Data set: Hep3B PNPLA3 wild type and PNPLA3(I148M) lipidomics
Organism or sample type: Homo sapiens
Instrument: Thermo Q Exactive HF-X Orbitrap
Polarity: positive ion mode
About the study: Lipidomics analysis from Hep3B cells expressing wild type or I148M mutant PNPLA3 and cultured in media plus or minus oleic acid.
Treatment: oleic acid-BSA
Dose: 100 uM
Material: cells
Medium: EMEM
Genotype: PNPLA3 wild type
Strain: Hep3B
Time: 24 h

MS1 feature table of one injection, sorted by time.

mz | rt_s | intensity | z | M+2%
1436.0679 | 769 | 7.4e6 | 1 | 36
1596.1917 | 769 | 2.6e6 | - | -
1876.9128 | 770 | 1.7e6 | - | -
1001.9038 | 770 | 1.3e6 | - | -
1597.1970 | 772 | 2.9e6 | 1 | -
773.5883 | 772 | 1.6e6 | - | -
1868.8899 | 772 | 1.4e6 | - | -
765.5448 | 772 | 1.3e6 | - | -
786.2124 | 773 | 1.4e6 | - | -
760.9720 | 774 | 1.2e6 | - | -
764.5426 | 775 | 2.5e6 | - | -
744.9262 | 775 | 1.7e6 | - | -
1881.3969 | 775 | 1.4e6 | 2 | -
1488.9921 | 775 | 1.1e6 | - | -
738.6520 | 776 | 2.8e6 | - | -
750.5264 | 776 | 2.7e6 | - | -
1860.8758 | 776 | 2.0e6 | - | -
1511.0879 | 776 | 1.7e6 | - | -
739.6443 | 776 | 1.3e6 | - | -
339.2891 | 776 | 1.0e6 | - | -
1893.3962 | 777 | 1.5e6 | - | -
782.5064 | 777 | 1.0e6 | - | -
867.5936 | 777 | 1.1e6 | - | -
653.5494 | 779 | 3.4e6 | 1 | -
1535.0986 | 779 | 1.5e6 | - | -
832.5805 | 779 | 1.2e6 | - | -
1562.1155 | 780 | 7.2e6 | 1 | 55
863.6345 | 780 | 2.3e6 | - | -
1000.9003 | 780 | 2.1e6 | - | -
1005.8558 | 780 | 1.8e6 | 1 | -
1908.3737 | 781 | 1.3e6 | 2 | -
628.5080 | 781 | 1.3e6 | - | -
1502.1150 | 781 | 1.2e6 | 1 | -
1929.8977 | 782 | 1.7e6 | 1 | -
1930.4006 | 782 | 1.3e6 | - | -
908.6216 | 782 | 1.2e6 | - | -
1558.0929 | 783 | 5.8e6 | 1 | 50
579.5349 | 783 | 3.1e6 | 1 | -
1578.1485 | 783 | 2.9e6 | 1 | -
806.5054 | 783 | 1.8e6 | - | -
769.4503 | 783 | 1.6e6 | - | -
534.5241 | 783 | 1.3e6 | - | -
1536.6006 | 783 | 9.7e5 | - | -
963.9048 | 783 | 4.3e6 | 1 | -
1931.3743 | 783 | 2.1e6 | 1 | 42
1919.8819 | 783 | 1.7e6 | 2 | -
1582.1703 | 783 | 1.5e6 | - | -
1916.8961 | 783 | 1.3e6 | 2 | -
1589.1378 | 783 | 9.4e5 | - | -
1543.1479 | 783 | 8.8e5 | - | -
762.3682 | 784 | 4.8e6 | - | -
774.8137 | 784 | 4.6e6 | - | -
775.8313 | 784 | 2.3e6 | - | -
763.3576 | 784 | 2.3e6 | - | -
732.6112 | 784 | 1.1e6 | - | -
1517.1324 | 784 | 9.8e5 | - | -
341.3046 | 784 | 7.6e5 | - | -
1486.0837 | 785 | 2.8e6 | 1 | -
552.5352 | 785 | 1.1e6 | - | -
1605.1656 | 785 | 1.0e6 | - | -
820.5837 | 786 | 6.0e6 | 1 | 22
1581.1659 | 786 | 2.6e6 | - | -
934.6362 | 786 | 1.4e6 | - | -
1545.1118 | 786 | 1.3e6 | - | -
1588.1281 | 786 | 1.1e6 | - | -
737.5794 | 786 | 9.5e5 | - | -
540.5348 | 787 | 1.1e6 | - | -
1584.1154 | 787 | 1.0e6 | 1 | -
750.5918 | 788 | 4.7e6 | - | -
787.5187 | 788 | 1.8e6 | - | -
754.6163 | 788 | 1.6e6 | - | -
1576.1330 | 788 | 1.5e6 | - | -
781.1821 | 788 | 1.3e6 | - | -
1542.1442 | 788 | 1.2e6 | - | -
755.4819 | 788 | 9.4e5 | - | -
1596.1917 | 788 | 7.9e5 | - | -
1478.1143 | 788 | 7.3e5 | - | -
777.5637 | 789 | 2.9e6 | - | -
339.2892 | 789 | 2.5e6 | - | -
537.5354 | 789 | 1.8e6 | 1 | -
667.5292 | 789 | 1.5e6 | - | -
787.5352 | 789 | 1.4e6 | - | -
783.6373 | 789 | 1.1e6 | - | -
767.7685 | 789 | 1.1e6 | - | -
775.5622 | 789 | 7.0e5 | - | -
658.5403 | 790 | 5.0e6 | 1 | -
1475.1030 | 790 | 1.1e6 | - | -
705.4850 | 790 | 1.0e6 | - | -
740.5193 | 790 | 9.2e5 | - | -
1001.9055 | 790 | 7.8e5 | - | -
800.5452 | 790 | 7.0e5 | - | -
760.2026 | 790 | 6.1e5 | - | -
798.5413 | 790 | 2.1e6 | - | -
793.5629 | 790 | 1.3e6 | - | -
1449.0871 | 790 | 1.2e6 | - | -
828.5737 | 790 | 9.3e5 | 1 | -
816.5759 | 791 | 4.6e6 | 1 | 13
706.5380 | 791 | 2.8e6 | 1 | -
866.5890 | 791 | 2.4e6 | 1 | -
550.6283 | 791 | 1.6e6 | 1 | -
